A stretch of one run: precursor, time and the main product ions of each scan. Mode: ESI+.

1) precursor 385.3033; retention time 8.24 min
(125.0965 34%) / (129.0534 53%) / (139.0825 29%) / (199.1374 43%) / (207.2079 30%) / (245.0854 34%) / (245.1267 47%) / (250.2731 34%) / (382.3147 30%) / (383.3107 100%)

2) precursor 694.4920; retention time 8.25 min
(97.1001 43%) / (125.0971 100%) / (211.0950 68%) / (212.0988 36%) / (398.2232 45%) / (438.2172 39%) / (485.3783 45%) / (509.3817 36%) / (656.4694 39%) / (692.5273 41%)

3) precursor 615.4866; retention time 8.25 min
(102.0679 24%) / (117.0908 26%) / (133.0854 100%) / (177.1113 35%) / (537.4344 57%) / (538.4423 26%) / (606.9442 90%) / (607.4465 43%) / (607.9399 29%) / (609.9236 27%)

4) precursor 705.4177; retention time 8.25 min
(177.0896 8%) / (195.0606 10%) / (239.0868 25%) / (283.1129 11%) / (309.1273 8%) / (365.1382 24%) / (585.4341 100%) / (586.4374 34%) / (587.4421 12%) / (703.5213 10%)

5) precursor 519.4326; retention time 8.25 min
(117.0915 23%) / (173.1557 27%) / (177.0915 16%) / (231.1935 23%) / (270.2173 16%) / (311.2949 46%) / (510.8932 100%) / (511.3919 58%) / (511.8940 16%) / (513.3699 51%)

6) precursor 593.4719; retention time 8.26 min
(133.0861 54%) / (177.1105 29%) / (215.1279 19%) / (221.1368 21%) / (511.4351 19%) / (515.3923 42%) / (584.9233 77%) / (585.4292 100%) / (585.9314 22%) / (587.9095 26%)

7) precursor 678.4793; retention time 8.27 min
(133.0898 7%) / (337.1072 8%) / (581.4613 20%) / (582.4612 6%) / (582.4987 7%) / (598.3925 6%) / (598.4888 100%) / (599.4915 38%) / (600.4911 9%) / (603.4470 25%)

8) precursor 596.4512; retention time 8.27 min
(133.0866 15%) / (177.1118 9%) / (515.3900 12%) / (550.4042 10%) / (584.9273 18%) / (585.4332 17%) / (585.9338 10%) / (593.4434 100%) / (593.9443 79%) / (594.4436 36%)

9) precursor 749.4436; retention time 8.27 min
(227.2006 44%) / (269.7201 13%) / (541.4063 12%) / (585.4319 12%) / (629.4583 100%) / (630.4653 39%) / (631.4750 12%) / (648.4744 16%) / (746.9953 11%) / (747.4985 17%)

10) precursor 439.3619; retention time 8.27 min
(123.1164 61%) / (149.0946 64%) / (172.0983 67%) / (180.9921 72%) / (207.2137 72%) / (241.2116 100%) / (252.0439 64%) / (268.2225 61%) / (311.0950 61%) / (437.3438 64%)

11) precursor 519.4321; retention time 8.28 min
(115.1120 22%) / (173.1535 59%) / (214.1553 14%) / (231.1960 23%) / (298.7414 18%) / (510.8906 100%) / (511.3933 72%) / (511.8971 26%) / (513.3695 41%) / (513.8719 20%)

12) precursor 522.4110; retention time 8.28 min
(115.1124 33%) / (173.1531 41%) / (510.8925 78%) / (511.3939 68%) / (511.8961 33%) / (513.3694 100%) / (513.8697 38%) / (514.3763 25%) / (519.4060 55%) / (519.9057 40%)

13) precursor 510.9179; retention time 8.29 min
(115.1112 39%) / (117.0914 15%) / (173.1536 100%) / (175.1328 16%) / (231.1942 35%) / (269.7203 20%) / (270.2205 19%) / (289.2374 17%) / (298.7402 18%) / (356.7829 15%)

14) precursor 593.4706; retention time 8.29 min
(177.1131 90%) / (213.1105 67%) / (377.2180 79%) / (516.4012 67%) / (550.4149 74%) / (553.3877 81%) / (555.3675 95%) / (585.9378 81%) / (591.3950 100%) / (591.4727 83%)

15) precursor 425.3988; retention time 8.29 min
(109.1015 60%) / (121.1012 85%) / (189.1624 64%) / (205.1958 93%) / (217.1969 64%) / (243.2116 67%) / (245.2251 61%) / (329.2832 100%) / (385.2820 82%) / (407.3671 89%)

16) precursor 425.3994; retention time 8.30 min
(109.1001 48%) / (205.1956 100%) / (207.1748 47%) / (217.1954 58%) / (219.2118 41%) / (221.1926 34%) / (231.2108 37%) / (243.2110 40%) / (329.2837 76%) / (407.3665 45%)

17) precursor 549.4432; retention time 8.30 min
(124.0812 21%) / (133.0846 34%) / (227.1291 23%) / (509.3563 19%) / (511.3967 25%) / (513.3820 15%) / (540.9021 100%) / (541.4053 67%) / (541.9046 37%) / (543.3795 33%)

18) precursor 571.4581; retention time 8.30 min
(102.0653 21%) / (133.0842 36%) / (177.1126 19%) / (254.1420 19%) / (528.8937 27%) / (530.8654 23%) / (562.9102 100%) / (563.4192 76%) / (565.8990 20%) / (566.3976 20%)

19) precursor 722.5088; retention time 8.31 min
(133.0849 9%) / (227.2009 20%) / (625.4839 8%) / (626.5067 12%) / (642.5132 100%) / (643.5162 44%) / (644.5197 7%) / (647.4680 19%) / (719.4708 10%) / (720.4635 6%)

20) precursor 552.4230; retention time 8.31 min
(133.0847 27%) / (506.3799 22%) / (540.9047 50%) / (541.4041 43%) / (541.9047 13%) / (543.3790 15%) / (543.8787 15%) / (549.4158 74%) / (549.9157 100%) / (550.4212 46%)

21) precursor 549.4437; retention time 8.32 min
(133.0875 41%) / (227.1273 43%) / (228.1326 27%) / (341.3018 23%) / (511.4019 48%) / (512.4043 19%) / (540.9021 100%) / (541.4036 74%) / (541.9050 22%) / (543.3793 39%)

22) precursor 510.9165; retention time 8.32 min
(115.1104 51%) / (173.1522 100%) / (175.1338 32%) / (231.1963 35%) / (233.1740 33%) / (269.7191 31%) / (453.8365 28%) / (462.3538 44%) / (464.8272 33%) / (509.3677 30%)

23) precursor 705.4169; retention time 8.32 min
(142.9391 10%) / (227.1999 15%) / (239.0838 14%) / (265.1021 10%) / (365.1340 13%) / (405.2948 10%) / (585.4333 100%) / (586.4383 36%) / (587.4480 8%) / (605.4434 14%)

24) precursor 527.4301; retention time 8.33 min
(133.0864 25%) / (227.1288 10%) / (392.7474 9%) / (518.8869 100%) / (519.3921 55%) / (521.3663 18%) / (521.8641 14%) / (524.3617 39%) / (524.8661 27%) / (525.3582 17%)

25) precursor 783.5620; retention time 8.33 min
(133.0838 4%) / (365.1364 5%) / (669.5157 8%) / (686.5403 82%) / (687.5446 40%) / (688.5489 10%) / (689.5638 3%) / (691.4951 100%) / (692.4964 5%) / (781.5552 4%)

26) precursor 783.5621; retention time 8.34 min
(227.2006 4%) / (686.5422 100%) / (687.5451 30%) / (688.5425 8%) / (691.4969 75%) / (692.4988 7%) / (707.4627 4%)

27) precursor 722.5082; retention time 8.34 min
(105.0333 8%) / (117.0907 9%) / (171.1366 7%) / (227.2015 29%) / (255.2277 7%) / (625.4866 11%) / (642.5137 100%) / (643.5140 62%) / (644.5213 7%) / (647.4742 11%)

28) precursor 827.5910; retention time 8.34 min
(133.0845 5%) / (309.2824 3%) / (714.5526 3%) / (730.5687 100%) / (731.5680 30%) / (732.5769 9%) / (735.5244 69%) / (736.5256 6%) / (751.5045 3%)

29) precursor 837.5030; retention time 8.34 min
(717.5137 100%) / (718.5130 32%) / (719.5108 18%) / (735.5182 28%) / (736.5276 75%) / (737.5270 53%) / (738.5283 15%) / (749.4053 13%) / (757.5684 14%) / (835.6074 22%)

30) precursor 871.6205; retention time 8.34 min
(133.0851 5%) / (153.0881 3%) / (353.1920 3%) / (774.5931 100%) / (775.5992 45%) / (776.5944 14%) / (777.6063 3%) / (779.5481 89%) / (780.5449 24%) / (869.4103 4%)

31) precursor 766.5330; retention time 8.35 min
(133.0839 15%) / (177.1161 12%) / (199.1712 9%) / (227.2005 9%) / (670.5432 18%) / (686.5416 100%) / (687.5432 79%) / (691.5032 35%) / (750.5123 10%) / (764.5294 12%)

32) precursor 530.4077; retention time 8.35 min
(177.1114 24%) / (518.8892 70%) / (519.3911 57%) / (519.8901 25%) / (521.3660 31%) / (521.8695 31%) / (527.4032 81%) / (527.9051 100%) / (528.4094 41%) / (528.9041 16%)

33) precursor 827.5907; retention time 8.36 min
(215.1288 5%) / (730.5685 100%) / (731.5722 35%) / (732.5679 4%) / (733.5814 3%) / (735.5223 60%) / (736.5220 6%)

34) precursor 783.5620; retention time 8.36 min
(123.9428 4%) / (351.2924 4%) / (686.5401 100%) / (687.5435 41%) / (688.5431 12%) / (689.5614 6%) / (691.4965 87%) / (692.5048 8%) / (707.4708 4%) / (780.5026 4%)

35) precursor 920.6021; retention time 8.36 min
(247.9323 14%) / (321.9268 30%) / (433.9436 14%) / (453.9496 20%) / (565.9663 33%) / (677.9768 73%) / (789.9907 66%) / (823.5735 100%) / (824.5799 33%) / (825.5756 19%)

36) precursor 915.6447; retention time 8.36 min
(453.9476 10%) / (635.9637 11%) / (677.9840 19%) / (789.9848 11%) / (818.6164 100%) / (819.6218 46%) / (820.6259 17%) / (823.5755 97%) / (824.5812 20%) / (913.5912 11%)

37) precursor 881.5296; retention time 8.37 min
(749.4077 36%) / (761.5397 67%) / (762.5454 23%) / (779.5423 39%) / (780.5507 100%) / (781.5501 34%) / (782.5519 19%) / (793.4326 18%) / (877.5831 16%) / (879.5952 17%)

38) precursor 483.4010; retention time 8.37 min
(141.1122 10%) / (340.2114 10%) / (351.2018 10%) / (474.8630 100%) / (475.3644 47%) / (475.8683 16%) / (476.3618 9%) / (477.3419 66%) / (477.8423 26%) / (478.3472 10%)

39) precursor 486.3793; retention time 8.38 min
(340.2091 19%) / (474.8639 49%) / (475.3672 36%) / (475.8618 19%) / (477.3408 100%) / (477.8400 47%) / (478.3394 46%) / (483.3704 22%) / (483.8804 45%) / (484.3803 23%)

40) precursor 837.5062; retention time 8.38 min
(331.1688 16%) / (533.3835 17%) / (673.4899 21%) / (717.5125 100%) / (718.5118 96%) / (735.5206 19%) / (736.5222 75%) / (737.5246 68%) / (833.5660 16%) / (835.5930 36%)

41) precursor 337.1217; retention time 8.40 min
(114.0935 39%) / (118.0690 40%) / (137.1355 52%) / (165.1669 60%) / (167.1760 37%) / (196.1802 37%) / (303.2988 53%) / (304.3109 56%) / (321.3138 100%) / (335.1380 42%)

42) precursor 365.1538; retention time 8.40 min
(140.9788 77%) / (165.0798 77%) / (184.8886 88%) / (243.0945 88%) / (244.0982 58%) / (249.1202 73%) / (355.6510 73%) / (363.1893 100%)

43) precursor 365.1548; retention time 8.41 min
(101.0609 93%) / (129.0905 78%) / (243.0948 74%) / (255.2324 100%) / (347.3167 81%)

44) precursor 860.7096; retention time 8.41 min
(133.0883 73%) / (134.1079 55%) / (171.1347 59%) / (228.2057 59%) / (231.2038 53%) / (348.2214 53%) / (365.1280 69%) / (385.3671 65%) / (843.6401 100%) / (858.6557 63%)

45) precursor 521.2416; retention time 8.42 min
(105.0319 100%) / (129.0589 58%) / (133.0830 56%) / (160.0406 56%) / (173.1537 58%) / (179.1140 70%) / (199.1235 58%) / (239.1463 70%) / (385.8058 58%) / (519.3505 72%)

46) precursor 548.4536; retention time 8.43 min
(173.1508 29%) / (272.1970 13%) / (295.2268 12%) / (535.4545 12%) / (539.9131 100%) / (540.4178 74%) / (540.9174 32%) / (541.4212 14%) / (542.3895 18%) / (542.8956 22%)

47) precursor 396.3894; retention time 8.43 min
(105.0702 99%) / (117.0670 51%) / (131.0855 54%) / (133.1019 71%) / (145.1018 87%) / (147.1172 53%) / (159.1175 60%) / (173.1330 58%) / (187.1477 48%) / (394.2991 100%)

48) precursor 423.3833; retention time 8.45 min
(109.1015 24%) / (133.0993 26%) / (205.1952 24%) / (217.1956 28%) / (219.1746 37%) / (231.2104 23%) / (245.2253 22%) / (327.2696 100%) / (328.2712 29%) / (339.2668 30%)

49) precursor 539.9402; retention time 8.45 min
(115.1104 62%) / (173.1524 100%) / (175.1320 40%) / (214.1536 35%) / (231.1943 55%) / (241.1992 39%) / (269.7206 46%) / (270.2205 29%) / (300.2574 30%) / (537.1884 43%)

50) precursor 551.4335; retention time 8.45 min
(173.1532 27%) / (231.1959 25%) / (539.9121 61%) / (540.4152 83%) / (540.9151 33%) / (542.3937 32%) / (542.8913 24%) / (548.4272 49%) / (548.9281 100%) / (549.4318 24%)

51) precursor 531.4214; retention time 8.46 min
(112.0867 11%) / (115.1120 11%) / (117.0901 13%) / (141.1134 100%) / (173.1553 21%) / (175.1320 29%) / (231.1944 11%) / (291.2139 21%) / (497.3889 11%) / (529.4152 12%)

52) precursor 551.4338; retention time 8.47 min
(115.1115 24%) / (173.1539 30%) / (539.9128 62%) / (540.4150 50%) / (540.9153 33%) / (542.3897 46%) / (542.8914 27%) / (548.4261 64%) / (548.9286 100%) / (549.4304 38%)

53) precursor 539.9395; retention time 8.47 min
(115.1112 45%) / (117.0912 28%) / (173.1532 100%) / (174.1566 29%) / (231.1947 47%) / (233.1751 38%) / (243.1793 27%) / (269.7189 42%) / (272.1965 24%) / (298.7384 36%)

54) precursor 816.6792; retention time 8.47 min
(133.0827 61%) / (177.1178 46%) / (201.0809 36%) / (265.1621 39%) / (422.3282 39%) / (429.2379 91%) / (430.2476 36%) / (799.6099 100%) / (800.6306 59%) / (814.5380 42%)

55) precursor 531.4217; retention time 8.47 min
(115.1110 44%) / (117.0910 32%) / (141.1133 100%) / (173.1523 36%) / (175.1329 32%) / (233.1754 61%) / (349.2588 35%) / (407.3022 31%) / (528.3926 27%) / (529.3740 17%)

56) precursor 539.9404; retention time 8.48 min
(115.1117 60%) / (117.0902 22%) / (173.1524 100%) / (214.1528 21%) / (231.1962 32%) / (233.1746 26%) / (269.7194 33%) / (289.2375 24%) / (298.7397 35%) / (347.2792 22%)

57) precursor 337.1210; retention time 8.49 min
(142.1237 70%) / (230.2254 100%) / (239.9430 74%) / (282.1560 70%) / (290.0146 81%) / (335.1194 93%) / (335.2314 93%)

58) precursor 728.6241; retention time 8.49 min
(133.0849 19%) / (177.1126 26%) / (221.1365 26%) / (265.1634 32%) / (337.1063 34%) / (341.3425 17%) / (385.3662 15%) / (711.5640 100%) / (712.5635 56%) / (713.5670 16%)

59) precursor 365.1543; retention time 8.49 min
(107.9685 83%) / (129.0521 91%) / (149.0183 100%) / (153.1274 100%) / (164.0698 83%) / (257.2246 87%) / (265.1414 96%) / (290.0789 96%) / (291.1974 83%) / (363.1772 91%)

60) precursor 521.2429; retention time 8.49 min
(143.1066 27%) / (165.0952 27%) / (178.0964 31%) / (239.1491 28%) / (341.3366 27%) / (441.2516 48%) / (502.4595 33%) / (505.4071 100%) / (518.3828 34%) / (519.3967 35%)

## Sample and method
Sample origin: Homo sapiens
Instrument: maXis
Study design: Skin swabs from two human subjects were collected over a grid of body sites and time points to map molecules across the skin surface. Beauty products, chemical standards, cosmetic ingredients, human cells and microbe extracts were run as references for molecular networking.
Material: skin swab
Project: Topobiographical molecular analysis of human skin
